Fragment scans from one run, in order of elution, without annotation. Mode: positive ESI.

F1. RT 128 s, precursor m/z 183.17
{"mass_to_charge": [57.00, 73.01, 79.13, 81.15, 91.04, 95.14, 95.18, 109.17, 114.08, 119.09, 123.20, 132.11, 137.23, 142.10, 142.12, 151.22, 155.14, 160.13, 165.25, 183.26, 183.28, 183.29], "height": [12, 21, 2, 2, 13, 2, 4, 3, 100, 8, 7, 60, 2, 12, 2, 2, 7, 19, 2, 2, 3, 3]}

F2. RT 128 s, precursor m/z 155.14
{"mass_to_charge": [55.07, 55.11, 67.12, 73.01, 73.15, 79.13, 81.15, 85.15, 91.04, 95.11, 95.14, 95.18, 97.12, 109.07, 109.17, 109.21, 114.08, 114.20, 123.13, 127.20, 132.11, 137.20, 150.13, 155.14, 155.19, 155.21, 155.22, 155.31], "height": [3, 5, 11, 92, 8, 4, 9, 3, 85, 2, 12, 4, 4, 19, 11, 5, 100, 27, 3, 7, 62, 4, 2, 6, 5, 9, 19, 11]}

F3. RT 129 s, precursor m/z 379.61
{"mass_to_charge": [71.16, 105.14, 173.55, 176.27, 188.31, 204.28, 232.31, 233.31, 250.33, 251.34, 361.50, 362.49, 362.49, 363.48, 379.49, 379.53, 379.56], "height": [5, 5, 3, 5, 12, 4, 83, 13, 100, 17, 2, 2, 2, 2, 2, 13, 10]}

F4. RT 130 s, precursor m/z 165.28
{"mass_to_charge": [55.07, 59.11, 67.12, 69.07, 79.13, 81.15, 89.15, 91.14, 97.12, 103.18, 105.17, 119.20, 123.20, 137.23, 143.18, 150.25, 152.20, 165.21, 165.22, 165.25, 165.27, 165.29], "height": [3, 100, 5, 2, 4, 6, 13, 6, 3, 28, 5, 7, 5, 9, 14, 13, 3, 3, 50, 14, 15, 75]}

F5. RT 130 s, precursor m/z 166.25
{"mass_to_charge": [59.11, 79.13, 93.16, 120.07, 120.16, 120.20, 122.18, 124.20, 133.18, 134.19, 138.23, 143.11, 148.22, 148.26, 166.19, 166.21, 166.22, 166.25, 166.29, 166.30, 166.32], "height": [6, 4, 3, 4, 3, 8, 17, 7, 7, 3, 16, 13, 24, 4, 4, 5, 5, 100, 17, 14, 47]}

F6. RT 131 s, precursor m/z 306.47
{"mass_to_charge": [96.18, 127.16, 137.20, 171.31, 173.54, 185.26, 228.36, 245.37, 258.37, 263.40, 274.41, 278.41, 288.44, 289.40, 306.44, 306.47, 306.51], "height": [8, 1, 7, 2, 4, 3, 2, 3, 6, 2, 11, 3, 2, 7, 23, 100, 33]}

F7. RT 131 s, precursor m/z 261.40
{"mass_to_charge": [61.07, 72.15, 75.10, 84.13, 87.11, 95.18, 105.14, 110.17, 118.20, 129.16, 144.21, 151.24, 152.22, 169.26, 211.32, 215.33, 229.32, 229.35, 243.35, 261.38, 261.41], "height": [20, 28, 6, 22, 5, 57, 3, 14, 20, 3, 9, 8, 8, 15, 19, 6, 7, 10, 23, 42, 100]}

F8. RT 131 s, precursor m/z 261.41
{"mass_to_charge": [61.07, 71.12, 72.15, 75.10, 81.11, 84.13, 87.11, 95.18, 105.14, 110.17, 118.20, 119.20, 129.16, 144.21, 151.24, 169.26, 211.32, 229.35, 243.35, 244.36, 261.38, 261.41], "height": [19, 8, 26, 6, 3, 20, 4, 53, 3, 16, 21, 8, 3, 10, 7, 14, 18, 10, 20, 7, 36, 100]}

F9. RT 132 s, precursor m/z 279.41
{"mass_to_charge": [57.13, 69.10, 85.11, 87.13, 99.14, 119.13, 149.17, 173.55, 201.25, 205.30, 216.32, 219.27, 219.33, 220.28, 233.36, 243.35, 247.35, 261.38, 262.37, 279.37, 279.41, 279.45, 279.49], "height": [4, 3, 2, 3, 3, 4, 33, 4, 13, 4, 5, 38, 3, 2, 5, 5, 3, 17, 9, 100, 63, 12, 4]}

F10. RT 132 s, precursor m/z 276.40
{"mass_to_charge": [60.14, 85.11, 87.11, 99.14, 114.08, 115.13, 144.24, 164.05, 167.27, 173.54, 182.08, 192.07, 195.29, 217.27, 231.34, 254.13, 258.37, 258.40, 259.36, 276.36, 276.40, 276.43, 276.47], "height": [6, 100, 4, 4, 2, 19, 5, 3, 2, 3, 3, 6, 2, 12, 8, 5, 3, 4, 5, 2, 74, 96, 17]}

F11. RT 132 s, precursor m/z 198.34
{"mass_to_charge": [71.13, 75.01, 84.16, 113.09, 116.08, 124.20, 130.11, 134.11, 138.23, 138.26, 155.20, 166.18, 166.23, 166.25, 170.25, 180.19, 180.24, 180.27, 180.32, 184.21, 185.24, 198.22, 198.24, 198.27, 198.30, 198.31, 198.35, 198.38], "height": [8, 2, 16, 3, 8, 5, 1, 3, 3, 31, 3, 1, 4, 3, 3, 3, 3, 3, 4, 2, 10, 22, 8, 3, 9, 7, 100, 4]}

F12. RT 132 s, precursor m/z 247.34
{"mass_to_charge": [59.11, 69.10, 81.11, 85.04, 98.07, 105.05, 105.14, 107.19, 146.85, 162.25, 173.54, 176.28, 189.29, 203.32, 204.28, 204.30, 205.34, 209.15, 217.31, 231.31, 231.34, 231.38, 232.31, 232.33], "height": [8, 6, 4, 5, 4, 4, 12, 7, 7, 6, 8, 8, 9, 74, 19, 8, 13, 4, 16, 7, 100, 23, 36, 7]}

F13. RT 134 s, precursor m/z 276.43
{"mass_to_charge": [60.14, 85.11, 87.11, 99.14, 111.15, 115.13, 132.10, 144.24, 173.54, 192.07, 217.27, 231.34, 232.36, 254.13, 258.40, 259.36, 276.36, 276.40, 276.43, 276.47], "height": [6, 100, 2, 3, 2, 18, 2, 4, 3, 3, 15, 5, 2, 5, 6, 3, 2, 61, 87, 13]}

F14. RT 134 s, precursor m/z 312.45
{"mass_to_charge": [88.13, 91.14, 97.12, 119.15, 127.16, 135.18, 136.18, 139.18, 149.17, 161.26, 169.22, 173.55, 193.10, 238.34, 245.34, 249.15, 252.37, 252.41, 294.39, 294.46, 295.42, 312.42, 312.45, 312.49, 312.53, 312.64], "height": [15, 12, 3, 3, 4, 6, 3, 21, 6, 7, 10, 9, 4, 6, 7, 6, 11, 7, 6, 5, 7, 9, 47, 100, 39, 6]}

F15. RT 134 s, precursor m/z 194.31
{"mass_to_charge": [58.12, 71.01, 71.03, 78.96, 89.04, 107.16, 110.07, 112.08, 130.11, 134.19, 134.23, 135.18, 146.84, 146.85, 146.86, 148.22, 148.26, 149.21, 162.25, 166.25, 173.54, 176.25, 176.28, 176.32, 182.81, 194.27, 194.31, 194.35], "height": [7, 10, 3, 2, 5, 7, 2, 26, 6, 3, 5, 24, 2, 2, 2, 5, 24, 8, 7, 4, 3, 8, 32, 8, 2, 17, 100, 74]}

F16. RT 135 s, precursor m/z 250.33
{"mass_to_charge": [99.08, 105.14, 124.10, 141.97, 168.13, 173.54, 176.28, 177.25, 187.93, 190.24, 190.31, 203.27, 204.28, 204.30, 206.32, 209.15, 228.18, 232.31, 232.33, 232.36, 240.86, 241.02, 250.32, 250.33, 250.35, 250.39, 250.43], "height": [3, 16, 2, 1, 1, 4, 4, 6, 1, 1, 4, 4, 24, 3, 3, 2, 1, 51, 6, 6, 1, 1, 4, 14, 23, 100, 43]}

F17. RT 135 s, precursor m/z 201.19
{"mass_to_charge": [55.11, 57.09, 67.12, 79.13, 81.15, 85.11, 95.18, 105.17, 114.08, 116.09, 119.20, 123.20, 132.10, 133.09, 134.12, 137.23, 141.19, 150.13, 151.23, 155.22, 156.13, 160.13, 173.17, 173.54, 178.13, 178.16, 201.30, 201.35], "height": [10, 6, 6, 6, 17, 11, 22, 8, 20, 13, 7, 30, 100, 9, 7, 9, 6, 55, 20, 7, 14, 23, 11, 11, 10, 25, 6, 12]}

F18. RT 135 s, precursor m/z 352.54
{"mass_to_charge": [69.10, 74.13, 81.11, 85.11, 88.16, 98.16, 118.20, 142.23, 160.26, 173.54, 174.29, 307.43, 320.49, 335.46, 335.49, 352.49, 352.52, 352.54, 352.56], "height": [4, 10, 5, 6, 20, 9, 14, 10, 100, 17, 16, 9, 21, 34, 8, 15, 84, 14, 45]}

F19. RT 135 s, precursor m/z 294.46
{"mass_to_charge": [101.16, 113.17, 132.10, 146.85, 146.86, 146.87, 155.19, 169.22, 184.07, 220.35, 245.33, 249.37, 253.37, 262.39, 263.36, 276.40, 276.43, 277.39, 278.38, 294.41, 294.42, 294.46, 294.50], "height": [3, 2, 1, 2, 1, 1, 1, 3, 1, 2, 2, 4, 2, 2, 3, 3, 3, 11, 2, 2, 14, 100, 22]}

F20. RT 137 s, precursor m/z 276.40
{"mass_to_charge": [57.13, 69.10, 85.11, 87.13, 99.14, 105.17, 119.13, 149.17, 173.54, 194.27, 201.25, 201.30, 205.30, 218.33, 219.27, 219.33, 220.28, 229.32, 233.36, 235.38, 243.35, 261.38, 262.37], "height": [11, 8, 3, 7, 5, 6, 8, 91, 10, 7, 28, 6, 10, 7, 100, 5, 4, 8, 16, 6, 6, 54, 10]}

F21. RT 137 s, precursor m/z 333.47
{"mass_to_charge": [74.94, 82.96, 111.15, 135.99, 146.85, 146.86, 149.21, 158.95, 195.97, 227.34, 255.37, 257.38, 269.14, 273.39, 283.39, 287.42, 301.42, 302.42, 314.36, 315.37, 315.45, 315.48, 316.45, 329.16, 333.40, 333.44, 333.47, 333.51], "height": [2, 2, 5, 3, 2, 3, 7, 2, 2, 9, 13, 5, 3, 9, 6, 8, 23, 6, 3, 6, 35, 5, 6, 2, 5, 9, 100, 30]}

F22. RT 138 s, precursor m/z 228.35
{"mass_to_charge": [80.13, 81.15, 88.13, 95.18, 115.09, 120.09, 122.22, 126.14, 126.18, 150.24, 164.10, 164.13, 168.27, 182.13, 182.30, 186.33, 210.32, 228.26, 228.33, 228.35, 228.39, 228.40, 228.46], "height": [25, 10, 21, 19, 3, 9, 67, 6, 22, 20, 2, 4, 100, 3, 7, 6, 8, 5, 15, 92, 14, 10, 18]}

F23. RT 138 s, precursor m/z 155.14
{"mass_to_charge": [55.07, 55.11, 67.12, 71.12, 73.01, 73.15, 79.13, 81.11, 81.15, 91.04, 95.14, 95.18, 97.16, 109.07, 109.17, 109.21, 114.08, 114.20, 127.20, 132.11, 137.20, 155.18, 155.19, 155.22, 155.31], "height": [4, 4, 8, 4, 78, 7, 4, 2, 5, 70, 14, 4, 3, 7, 7, 3, 100, 23, 9, 22, 9, 5, 3, 13, 13]}

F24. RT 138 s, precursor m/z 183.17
{"mass_to_charge": [57.00, 67.12, 69.14, 73.01, 79.13, 81.15, 85.11, 87.11, 91.04, 91.14, 93.16, 95.14, 95.18, 99.14, 101.14, 107.19, 109.17, 113.15, 114.08, 119.09, 123.20, 127.18, 132.10, 137.23, 142.10, 155.14, 160.13, 183.30], "height": [13, 8, 3, 22, 5, 15, 4, 35, 12, 3, 14, 3, 8, 3, 12, 4, 3, 4, 100, 9, 10, 54, 53, 3, 11, 7, 20, 85]}

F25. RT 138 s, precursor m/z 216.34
{"mass_to_charge": [55.11, 70.13, 81.11, 85.15, 97.16, 98.16, 113.17, 124.20, 125.18, 134.06, 140.21, 142.23, 152.09, 156.26, 166.25, 172.27, 184.28, 216.34, 216.35], "height": [8, 10, 7, 9, 7, 100, 34, 26, 21, 3, 55, 22, 3, 38, 16, 12, 16, 50, 8]}

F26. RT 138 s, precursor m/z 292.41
{"mass_to_charge": [59.07, 107.14, 107.18, 131.15, 146.85, 146.86, 162.25, 173.54, 206.28, 216.35, 233.31, 246.36, 251.29, 251.34, 260.38, 264.38, 274.38, 274.41, 275.41, 292.41, 292.44, 292.48], "height": [1, 1, 3, 2, 1, 1, 3, 3, 5, 3, 5, 9, 7, 3, 3, 7, 7, 7, 3, 72, 100, 56]}

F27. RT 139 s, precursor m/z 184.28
{"mass_to_charge": [73.01, 87.11, 88.12, 96.18, 97.16, 98.16, 110.17, 114.08, 115.08, 119.09, 124.16, 124.20, 124.24, 125.18, 128.19, 132.11, 141.16, 142.12, 142.23, 152.22, 166.25, 166.32, 184.21, 184.23, 184.28, 184.31, 184.32, 184.35], "height": [4, 10, 9, 18, 16, 16, 16, 12, 5, 4, 6, 43, 16, 21, 19, 5, 4, 6, 21, 13, 12, 35, 4, 17, 45, 40, 19, 100]}

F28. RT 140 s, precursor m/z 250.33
{"mass_to_charge": [68.90, 99.08, 105.14, 124.10, 146.20, 173.54, 175.21, 176.28, 186.16, 190.31, 203.27, 204.28, 204.30, 207.76, 232.31, 232.33, 232.36, 250.30, 250.32, 250.33, 250.36, 250.37, 250.39, 250.43], "height": [2, 2, 18, 2, 7, 7, 2, 6, 2, 4, 4, 22, 4, 1, 49, 8, 7, 2, 5, 18, 26, 15, 100, 54]}

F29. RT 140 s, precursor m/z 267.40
{"mass_to_charge": [95.18, 109.21, 136.21, 172.18, 173.55, 179.26, 203.32, 204.30, 205.34, 208.30, 217.11, 222.33, 231.34, 249.37, 250.35, 267.36, 267.40, 267.44], "height": [10, 9, 22, 3, 9, 8, 9, 7, 9, 7, 5, 7, 20, 40, 14, 9, 100, 55]}

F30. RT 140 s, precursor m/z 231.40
{"mass_to_charge": [55.11, 69.10, 69.14, 72.15, 86.18, 93.16, 95.18, 105.14, 106.07, 111.15, 135.25, 139.21, 146.84, 146.84, 146.85, 150.09, 150.10, 167.24, 168.12, 185.14, 185.35, 213.31, 231.31, 231.34, 231.38, 231.40], "height": [10, 2, 10, 93, 100, 6, 6, 3, 7, 6, 7, 5, 3, 3, 3, 6, 4, 6, 6, 2, 8, 8, 9, 28, 16, 8]}

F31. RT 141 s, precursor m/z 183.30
{"mass_to_charge": [57.00, 67.12, 69.14, 73.01, 79.13, 81.15, 85.09, 87.11, 91.04, 91.14, 93.16, 95.14, 95.18, 101.14, 107.19, 109.17, 113.15, 114.08, 119.09, 123.20, 127.18, 132.10, 142.10, 149.28, 155.14, 160.13, 173.54, 183.30], "height": [9, 8, 4, 16, 4, 18, 3, 45, 9, 4, 18, 3, 9, 13, 3, 3, 4, 74, 6, 7, 67, 41, 7, 3, 5, 14, 3, 100]}

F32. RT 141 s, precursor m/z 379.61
{"mass_to_charge": [71.16, 105.14, 173.55, 188.31, 204.28, 232.31, 233.31, 250.33, 251.34, 361.50, 379.53, 379.57], "height": [7, 5, 4, 4, 4, 78, 15, 100, 18, 3, 14, 11]}

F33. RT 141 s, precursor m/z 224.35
{"mass_to_charge": [57.00, 58.12, 60.14, 73.01, 79.13, 91.04, 91.14, 93.16, 114.08, 121.18, 132.11, 133.09, 142.10, 155.14, 156.13, 160.13, 164.23, 165.22, 178.13, 178.16, 183.17, 201.17, 206.29, 206.32, 224.31, 224.35, 224.39, 224.42], "height": [7, 5, 4, 11, 8, 6, 7, 26, 100, 10, 54, 3, 32, 6, 7, 59, 3, 18, 4, 3, 7, 4, 4, 3, 7, 48, 32, 3]}

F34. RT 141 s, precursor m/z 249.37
{"mass_to_charge": [59.93, 105.14, 124.10, 141.88, 173.54, 188.33, 189.25, 189.29, 203.28, 203.32, 204.28, 205.34, 209.15, 217.31, 231.34, 231.38, 232.31, 249.33, 249.37, 249.41, 249.42], "height": [2, 5, 1, 1, 6, 5, 7, 9, 4, 18, 5, 6, 2, 4, 23, 43, 15, 19, 100, 16, 14]}

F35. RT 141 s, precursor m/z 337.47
{"mass_to_charge": [85.11, 87.13, 106.09, 120.20, 146.84, 146.85, 149.21, 173.54, 228.17, 247.72, 260.98, 275.41, 277.39, 292.41, 319.45, 319.48, 320.39, 320.43, 320.45, 321.43, 337.44, 337.47, 337.51, 337.55], "height": [5, 9, 4, 13, 4, 7, 8, 8, 4, 6, 4, 7, 7, 7, 26, 8, 7, 7, 8, 7, 10, 100, 86, 23]}

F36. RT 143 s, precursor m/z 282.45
{"mass_to_charge": [110.17, 173.54, 204.30, 208.34, 222.37, 232.13, 254.44, 264.35, 264.38, 264.42, 265.38, 282.38, 282.40, 282.41, 282.45, 282.49, 282.50], "height": [2, 5, 2, 3, 3, 1, 7, 2, 4, 5, 4, 3, 2, 11, 100, 13, 7]}

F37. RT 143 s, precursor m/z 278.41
{"mass_to_charge": [57.13, 69.10, 81.15, 85.11, 87.13, 105.17, 149.17, 166.25, 167.26, 173.55, 201.25, 201.30, 205.30, 206.29, 219.27, 219.33, 220.28, 233.36, 234.34, 235.38, 261.38, 262.37], "height": [13, 4, 6, 4, 7, 7, 94, 8, 7, 10, 36, 7, 6, 9, 100, 7, 8, 13, 8, 6, 47, 9]}

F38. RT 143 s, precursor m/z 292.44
{"mass_to_charge": [95.14, 122.18, 123.17, 124.16, 131.15, 146.85, 168.23, 182.26, 192.26, 206.28, 233.31, 246.36, 251.29, 260.39, 264.38, 274.38, 274.41, 275.41, 292.41, 292.44, 292.48], "height": [3, 4, 2, 3, 2, 2, 3, 4, 4, 5, 7, 7, 8, 3, 5, 7, 5, 5, 61, 100, 62]}

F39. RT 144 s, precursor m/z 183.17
{"mass_to_charge": [55.11, 57.00, 67.12, 69.14, 73.01, 79.13, 81.15, 85.09, 87.11, 91.04, 93.16, 95.14, 95.18, 101.14, 107.19, 109.17, 113.15, 114.08, 119.09, 123.20, 127.18, 132.11, 142.10, 149.28, 155.14, 160.13, 173.54, 183.30], "height": [3, 8, 6, 3, 13, 4, 15, 3, 41, 8, 17, 2, 7, 12, 4, 3, 4, 67, 6, 7, 64, 35, 6, 3, 4, 14, 3, 100]}

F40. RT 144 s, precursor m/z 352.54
{"mass_to_charge": [74.13, 81.11, 85.11, 87.13, 88.16, 98.16, 132.23, 142.23, 160.26, 173.55, 174.28, 201.25, 320.49, 335.46, 352.45, 352.49, 352.52, 352.54, 352.56], "height": [8, 3, 4, 6, 20, 8, 6, 9, 100, 7, 38, 3, 16, 20, 6, 9, 64, 22, 22]}

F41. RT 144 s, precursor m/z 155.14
{"mass_to_charge": [55.07, 55.11, 67.12, 71.12, 73.01, 73.15, 79.13, 81.15, 91.04, 95.14, 109.07, 109.17, 109.21, 114.08, 114.20, 123.13, 127.20, 132.10, 137.20, 155.14, 155.19, 155.21, 155.22, 155.26, 155.31], "height": [5, 5, 9, 4, 82, 6, 4, 7, 75, 11, 19, 7, 4, 100, 27, 5, 7, 63, 4, 6, 5, 14, 6, 4, 15]}

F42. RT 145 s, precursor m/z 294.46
{"mass_to_charge": [70.13, 97.12, 124.20, 132.10, 139.18, 146.85, 161.26, 164.27, 171.31, 173.54, 230.17, 233.36, 234.34, 249.37, 253.37, 263.36, 276.43, 277.39, 294.35, 294.42, 294.46, 294.50], "height": [2, 1, 2, 2, 2, 1, 2, 2, 2, 3, 1, 3, 3, 2, 8, 2, 5, 8, 3, 14, 100, 26]}

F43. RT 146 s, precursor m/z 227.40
{"mass_to_charge": [69.14, 79.13, 96.18, 97.16, 113.22, 114.20, 115.19, 209.37, 227.40], "height": [7, 4, 29, 1, 6, 24, 1, 21, 100]}

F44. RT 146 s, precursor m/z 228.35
{"mass_to_charge": [69.14, 70.14, 79.13, 96.18, 97.18, 113.22, 114.20, 114.22, 115.21, 119.09, 120.09, 122.22, 126.14, 164.10, 168.27, 210.38, 228.26, 228.33, 228.35, 228.40, 228.46], "height": [5, 3, 3, 15, 15, 3, 14, 3, 12, 1, 1, 5, 1, 1, 10, 20, 1, 3, 8, 100, 3]}

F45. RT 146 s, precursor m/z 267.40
{"mass_to_charge": [69.14, 81.15, 95.18, 136.21, 179.26, 200.17, 203.32, 205.34, 207.32, 222.33, 231.34, 249.37, 250.35, 267.36, 267.40, 267.44, 267.44], "height": [7, 8, 12, 15, 19, 5, 8, 12, 7, 7, 31, 34, 7, 7, 100, 27, 20]}

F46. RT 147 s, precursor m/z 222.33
{"mass_to_charge": [58.12, 91.14, 112.08, 119.17, 130.11, 135.18, 140.10, 147.21, 148.22, 158.13, 160.23, 161.24, 163.20, 173.54, 176.28, 178.30, 189.27, 204.30, 222.30, 222.33, 222.37, 222.41], "height": [6, 4, 9, 4, 4, 2, 3, 47, 10, 5, 4, 23, 3, 3, 100, 7, 6, 95, 3, 99, 21, 20]}

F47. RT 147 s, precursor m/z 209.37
{"mass_to_charge": [69.14, 79.13, 85.04, 96.18, 113.22, 124.10, 127.10, 149.24, 154.20, 167.25, 173.54, 176.27, 191.31, 192.29, 209.26, 209.30, 209.32, 209.34, 209.35, 209.36, 209.37], "height": [28, 12, 10, 100, 29, 7, 6, 11, 10, 43, 10, 14, 91, 20, 6, 49, 13, 90, 13, 18, 85]}

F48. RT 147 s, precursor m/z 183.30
{"mass_to_charge": [55.11, 57.00, 67.12, 69.14, 73.01, 79.13, 81.15, 85.09, 87.11, 91.04, 91.14, 93.16, 95.14, 95.18, 101.14, 107.19, 113.15, 114.08, 119.09, 123.20, 127.18, 132.11, 142.10, 155.14, 160.13, 183.20, 183.30, 183.33], "height": [3, 6, 7, 4, 12, 4, 15, 2, 39, 7, 3, 15, 3, 6, 14, 4, 3, 55, 4, 6, 62, 33, 7, 4, 9, 13, 100, 2]}

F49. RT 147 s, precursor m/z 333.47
{"mass_to_charge": [65.05, 111.15, 150.21, 169.21, 173.55, 213.08, 213.31, 227.34, 239.24, 242.34, 245.14, 253.94, 255.37, 273.39, 287.42, 293.33, 301.42, 302.42, 315.45, 316.45, 333.44, 333.47, 333.51], "height": [2, 4, 4, 2, 8, 2, 5, 6, 2, 7, 2, 2, 8, 6, 6, 2, 60, 9, 25, 4, 11, 100, 26]}

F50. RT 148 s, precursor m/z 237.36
{"mass_to_charge": [59.11, 81.15, 95.18, 107.19, 115.11, 125.15, 139.18, 146.83, 146.84, 146.86, 149.22, 170.10, 173.15, 175.19, 177.24, 177.28, 191.26, 191.31, 193.23, 205.30, 219.29, 219.33, 220.28, 220.31, 237.27, 237.32, 237.36, 237.39], "height": [5, 4, 4, 4, 4, 3, 3, 2, 3, 2, 4, 3, 2, 25, 4, 19, 8, 9, 5, 31, 5, 14, 3, 6, 5, 11, 100, 17]}

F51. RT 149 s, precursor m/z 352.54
{"mass_to_charge": [85.11, 88.16, 160.26, 167.25, 174.28, 184.29, 212.31, 290.44, 307.48, 308.47, 325.51, 335.46, 335.50, 352.49, 352.52, 352.54, 352.56], "height": [4, 13, 46, 15, 21, 28, 31, 7, 39, 13, 100, 14, 17, 8, 36, 7, 22]}

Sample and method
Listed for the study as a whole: Synechococcus, environmental samples
Mass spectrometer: Orbitrap ID-X
Preparation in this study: Solid-phase extraction (PPL) of marine DOM and algal extracts; LC-MS/MS on Orbitrap ID-X, positive mode, data-dependent MS2.
Method: Orbitrap ID-X, positive mode, MS2
Extract: PPL solid-phase extraction
Data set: DOM Interlab-LCMS 2021 - lab13
Keywords: DOM, Interlab study
